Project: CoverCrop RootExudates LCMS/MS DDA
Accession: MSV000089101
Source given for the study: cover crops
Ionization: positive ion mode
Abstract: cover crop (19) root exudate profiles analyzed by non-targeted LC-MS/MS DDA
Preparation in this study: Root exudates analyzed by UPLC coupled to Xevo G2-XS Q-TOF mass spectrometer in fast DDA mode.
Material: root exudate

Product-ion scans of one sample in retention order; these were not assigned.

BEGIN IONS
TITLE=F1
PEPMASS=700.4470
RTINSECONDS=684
90.978 18
177.111 19
189.131 25
220.172 29
247.171 24
253.204 37
262.235 25
291.222 18
343.113 22
393.161 21
445.249 18
466.135 21
496.277 19
514.735 29
531.094 48
539.349 24
558.341 24
573.852 19
580.961 26
599.888 30
601.357 17
613.161 18
641.393 21
641.429 18
649.376 40
654.491 18
700.438 80
700.457 100
END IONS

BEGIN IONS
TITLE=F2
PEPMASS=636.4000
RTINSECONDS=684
137.062 7
154.056 4
197.120 7
198.127 5
203.142 7
267.210 6
276.796 5
277.215 5
280.016 4
373.388 4
377.172 7
387.297 8
391.223 4
398.749 4
417.341 4
418.335 4
445.281 8
451.223 4
452.267 4
489.656 4
490.720 4
507.376 5
515.224 6
579.349 5
608.381 5
619.369 4
630.378 4
636.403 100
END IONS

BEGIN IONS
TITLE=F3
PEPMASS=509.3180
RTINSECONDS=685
127.085 7
137.100 6
183.049 8
196.897 7
237.151 7
237.188 12
250.182 10
251.186 7
263.156 14
271.166 17
272.229 6
305.098 6
306.150 8
320.257 6
367.235 7
368.726 7
372.202 7
377.225 7
386.272 8
402.278 10
411.274 6
430.213 7
447.313 8
449.285 7
468.374 7
490.127 7
491.368 6
509.322 100
END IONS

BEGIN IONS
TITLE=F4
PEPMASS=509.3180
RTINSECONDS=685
59.987 40
112.120 89
139.052 39
156.065 40
184.215 32
187.008 32
207.071 55
213.253 44
220.043 60
230.924 53
238.182 40
248.959 35
251.174 50
300.124 100
321.144 42
349.117 39
366.166 39
393.190 34
395.194 35
398.204 37
417.343 35
425.277 37
428.939 37
442.200 40
469.295 35
469.328 66
478.434 42
491.020 39
END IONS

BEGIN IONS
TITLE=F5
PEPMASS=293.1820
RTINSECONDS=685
91.055 33
91.061 80
94.952 37
134.034 37
135.077 38
170.095 33
171.107 57
183.086 42
183.120 55
195.088 37
197.135 33
201.044 40
212.203 42
222.136 100
223.152 33
233.135 38
234.148 38
235.061 60
235.089 37
236.157 55
237.155 35
246.118 63
250.084 55
251.134 33
253.081 45
264.171 83
264.231 40
279.208 40
END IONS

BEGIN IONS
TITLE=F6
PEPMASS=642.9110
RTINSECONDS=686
132.057 73
133.090 97
163.036 73
177.061 59
209.122 97
219.173 57
238.981 54
254.103 54
257.140 92
285.162 68
328.232 100
358.130 89
375.249 81
377.194 84
384.352 59
445.026 54
445.277 76
449.105 62
476.373 54
514.847 62
514.897 73
542.043 78
544.478 59
562.368 54
597.323 78
601.425 95
613.905 86
618.025 68
END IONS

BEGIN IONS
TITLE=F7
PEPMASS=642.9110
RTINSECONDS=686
184.171 11
203.079 7
260.944 8
262.192 7
267.057 12
277.148 8
283.162 9
291.160 18
319.879 9
320.235 16
366.267 13
366.307 7
377.300 12
416.226 13
420.269 8
424.897 11
427.243 7
445.218 8
475.300 8
499.167 7
523.270 11
526.842 23
551.141 10
571.433 7
601.261 8
602.066 20
604.175 10
642.915 100
END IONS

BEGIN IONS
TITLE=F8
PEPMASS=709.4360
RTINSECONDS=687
152.114 50
156.048 77
161.129 43
194.082 45
260.215 57
275.115 75
293.169 86
349.104 48
352.806 45
379.237 41
421.389 91
432.278 91
433.076 48
459.698 43
462.760 95
480.237 52
515.310 64
526.362 45
529.324 45
573.861 52
628.785 61
639.512 64
639.950 77
663.428 48
686.461 41
704.453 100
END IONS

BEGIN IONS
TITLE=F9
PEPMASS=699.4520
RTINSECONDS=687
133.083 13
136.073 18
231.156 15
247.139 15
263.232 17
317.060 13
345.037 13
361.070 16
386.091 16
394.252 43
442.340 14
449.946 16
451.963 16
473.242 20
503.966 14
506.819 14
514.370 15
598.169 17
598.902 27
618.289 18
618.382 23
655.259 16
658.259 20
659.098 13
659.319 13
676.760 14
691.095 15
699.447 100
END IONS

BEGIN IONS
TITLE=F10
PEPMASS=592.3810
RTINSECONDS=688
101.036 53
141.053 77
249.151 49
252.876 47
307.224 47
363.287 49
368.173 53
393.086 63
393.187 51
403.113 56
412.362 98
419.349 91
421.316 47
427.280 63
435.386 91
443.129 77
451.283 81
484.340 44
504.423 100
505.232 47
505.798 49
518.857 95
527.848 60
548.442 63
553.320 49
553.414 49
573.016 47
574.323 67
END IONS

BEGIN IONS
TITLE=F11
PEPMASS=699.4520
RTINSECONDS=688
103.043 6
151.116 6
229.138 7
244.159 12
245.152 7
249.071 12
264.197 6
283.264 8
283.274 11
329.182 10
361.275 5
445.299 7
486.237 7
489.198 5
498.287 7
517.269 6
541.461 6
544.287 8
547.464 6
564.337 8
577.838 7
607.808 5
612.299 5
617.246 12
661.927 6
681.382 10
691.445 9
699.458 100
END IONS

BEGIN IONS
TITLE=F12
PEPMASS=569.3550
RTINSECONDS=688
89.058 37
117.097 45
133.090 100
179.189 35
204.977 80
225.883 31
233.171 28
249.178 28
267.189 46
315.170 31
324.966 39
357.229 34
358.306 30
389.383 38
402.171 39
409.265 37
421.308 48
423.278 49
457.293 30
465.450 39
478.160 39
483.975 34
487.835 56
497.329 58
522.276 31
524.349 34
529.268 61
529.304 31
END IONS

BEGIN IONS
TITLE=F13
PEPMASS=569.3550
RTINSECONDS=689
141.089 25
147.111 31
166.086 23
175.017 26
177.110 27
211.076 42
223.051 25
239.226 49
293.202 61
307.164 25
309.171 23
313.135 62
336.275 27
366.017 41
371.223 100
405.249 36
415.266 25
419.266 23
421.234 25
421.282 56
463.376 37
474.360 54
496.323 79
505.247 27
506.411 56
529.371 26
534.389 37
558.793 25
END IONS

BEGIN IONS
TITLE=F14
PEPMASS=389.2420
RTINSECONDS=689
55.057 5
117.071 5
149.019 71
149.028 100
151.088 5
155.074 5
158.979 5
163.062 11
173.135 8
177.093 5
179.189 5
194.123 7
221.118 6
248.206 10
249.132 5
264.251 10
283.030 5
286.098 6
291.241 5
306.972 6
326.190 5
326.298 5
329.141 5
340.197 6
342.332 5
349.260 15
382.060 5
389.245 48
END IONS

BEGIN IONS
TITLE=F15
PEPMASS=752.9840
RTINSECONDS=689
137.035 4
140.067 5
184.179 4
209.124 8
297.240 5
349.160 5
377.295 5
390.295 6
475.365 4
494.876 6
497.377 4
532.293 6
536.369 4
582.388 5
592.376 5
621.727 11
685.939 5
692.506 4
704.459 4
713.044 4
739.177 5
752.995 100
END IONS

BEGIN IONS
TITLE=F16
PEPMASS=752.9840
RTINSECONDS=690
131.087 3
237.100 4
253.157 3
277.258 3
281.053 7
294.103 3
339.112 3
426.190 3
539.370 6
585.044 3
609.320 3
613.341 3
661.290 3
666.662 3
693.400 4
699.396 6
718.548 3
736.360 3
752.993 100
END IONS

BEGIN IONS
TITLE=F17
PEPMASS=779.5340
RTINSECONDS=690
80.950 8
93.072 6
173.120 5
195.145 6
259.099 6
271.896 6
279.191 5
345.066 6
345.150 8
365.153 5
382.957 6
383.140 6
436.285 6
445.255 6
448.107 6
472.196 6
518.312 6
523.326 7
539.678 7
553.871 7
585.364 11
614.026 6
664.316 6
721.522 10
733.493 6
734.552 6
774.335 8
779.541 100
END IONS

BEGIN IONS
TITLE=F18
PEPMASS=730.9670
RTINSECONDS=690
115.069 4
123.125 5
132.079 4
175.134 3
195.008 8
250.100 4
250.147 3
257.251 4
304.167 4
338.269 4
353.227 17
414.212 6
462.320 5
468.188 5
479.156 7
482.297 4
489.259 3
537.125 3
545.332 4
576.405 4
591.518 3
652.445 7
663.464 8
671.468 7
676.416 6
700.918 4
713.368 5
730.976 100
END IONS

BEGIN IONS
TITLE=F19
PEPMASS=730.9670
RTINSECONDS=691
115.079 6
123.943 7
179.112 8
186.155 5
194.995 4
204.087 4
249.156 4
278.193 4
283.289 5
291.154 4
315.099 5
323.101 4
344.835 5
359.253 4
406.222 4
418.323 4
533.406 4
559.362 4
584.705 4
588.349 4
615.450 5
629.474 5
633.447 5
679.427 5
706.159 5
714.285 4
717.303 4
730.968 100
END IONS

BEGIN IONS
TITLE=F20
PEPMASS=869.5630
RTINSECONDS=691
160.083 15
293.261 9
339.229 14
435.263 9
516.326 9
712.581 15
791.225 9
809.502 9
823.336 9
825.112 15
830.358 9
834.492 10
852.446 12
853.560 9
869.565 100
END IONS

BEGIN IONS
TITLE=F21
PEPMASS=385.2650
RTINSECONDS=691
67.054 34
95.089 29
119.082 26
121.070 22
161.124 35
177.087 21
187.113 26
189.166 31
207.044 21
217.085 28
220.123 35
228.979 27
237.171 29
241.093 34
242.099 38
251.187 22
266.988 29
273.082 63
300.169 26
302.080 24
308.255 100
315.116 23
321.198 27
343.063 24
344.299 23
345.241 66
345.279 31
358.052 23
END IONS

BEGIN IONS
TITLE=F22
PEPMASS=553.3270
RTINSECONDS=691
121.105 48
137.061 48
167.140 36
177.018 40
215.154 100
223.068 54
229.057 40
237.187 42
257.048 46
294.078 38
297.232 58
310.206 48
313.259 62
345.247 60
353.083 40
383.294 64
386.818 82
423.293 62
433.354 38
437.214 36
463.246 42
483.226 52
485.185 40
497.328 40
512.245 42
525.343 54
525.864 40
536.334 44
END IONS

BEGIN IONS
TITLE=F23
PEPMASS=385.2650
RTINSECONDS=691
77.042 12
97.104 12
134.885 17
135.077 12
149.127 11
159.119 38
176.144 20
178.965 15
203.074 12
203.141 13
207.068 34
228.114 17
241.108 12
259.128 12
271.154 14
275.151 24
283.985 18
286.246 17
288.229 13
296.234 17
325.215 47
329.130 15
345.224 13
345.281 12
360.706 26
368.282 13
368.297 14
385.263 100
END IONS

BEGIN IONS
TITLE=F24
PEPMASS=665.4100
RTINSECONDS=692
118.097 85
124.081 53
191.105 53
209.081 60
250.179 53
293.177 70
338.167 62
347.126 68
389.299 53
421.296 65
497.082 62
512.357 100
531.032 60
531.795 65
537.797 65
548.243 83
562.810 85
563.409 68
570.426 60
572.812 58
582.956 53
586.325 75
607.401 98
625.232 73
634.426 62
646.470 60
647.526 70
653.228 53
END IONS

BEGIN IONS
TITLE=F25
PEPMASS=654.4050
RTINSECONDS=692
141.016 5
173.117 10
173.130 4
230.143 5
312.212 6
315.271 7
323.189 5
367.188 4
367.233 6
388.233 4
400.057 7
410.264 4
507.168 6
521.350 5
527.423 7
540.171 5
582.231 4
582.380 5
610.254 6
612.395 5
613.369 100
613.398 48
614.370 43
614.405 8
619.352 4
620.389 5
636.430 5
637.304 5
END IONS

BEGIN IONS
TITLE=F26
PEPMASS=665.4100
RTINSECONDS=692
145.089 5
149.063 5
175.129 7
202.051 5
240.979 5
295.175 5
301.090 5
318.099 5
320.156 10
347.226 5
349.266 5
364.218 7
431.255 5
432.356 5
495.042 8
531.260 5
555.871 5
586.323 10
596.383 5
604.501 5
619.669 7
620.202 5
622.457 5
622.492 5
637.035 12
642.887 23
647.465 5
665.413 100
END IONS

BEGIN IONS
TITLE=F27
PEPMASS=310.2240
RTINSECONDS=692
93.076 36
98.970 21
107.090 46
109.098 17
133.103 22
134.114 17
135.081 41
137.132 19
148.032 21
152.980 18
166.016 21
172.983 22
187.106 16
195.100 27
229.013 18
236.061 21
237.091 19
237.106 21
238.153 21
247.087 29
252.089 18
253.086 16
254.183 23
254.278 18
264.267 16
268.300 16
270.282 100
282.089 18
END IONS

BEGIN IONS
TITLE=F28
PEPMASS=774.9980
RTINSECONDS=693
85.104 29
181.080 24
253.098 21
261.146 21
315.175 28
357.150 20
411.009 18
458.698 19
465.282 19
480.270 18
489.304 18
569.148 20
577.420 25
589.372 28
617.973 55
646.127 23
655.059 20
657.333 25
660.272 20
674.239 34
718.954 20
751.984 20
754.523 20
774.987 100
END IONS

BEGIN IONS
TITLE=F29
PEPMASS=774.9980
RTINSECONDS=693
85.103 55
185.121 58
233.172 32
302.275 30
325.139 100
382.082 50
406.260 32
407.143 32
438.755 33
439.030 30
471.203 47
487.430 45
507.965 30
508.870 35
516.213 35
517.716 40
548.402 30
605.424 40
645.465 43
649.354 32
654.404 35
659.362 40
677.466 42
690.134 35
697.409 62
708.465 52
734.182 33
767.456 33
END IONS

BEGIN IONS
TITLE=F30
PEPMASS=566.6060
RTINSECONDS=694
121.051 100
127.076 42
175.136 29
179.145 28
186.076 43
210.116 62
226.951 26
232.127 26
271.262 28
272.019 29
276.184 45
292.244 58
294.270 39
309.276 33
347.300 49
372.199 32
385.354 33
387.141 28
414.299 28
421.914 33
436.247 28
439.234 30
444.816 37
503.090 39
508.234 28
525.273 33
525.357 33
525.859 61
END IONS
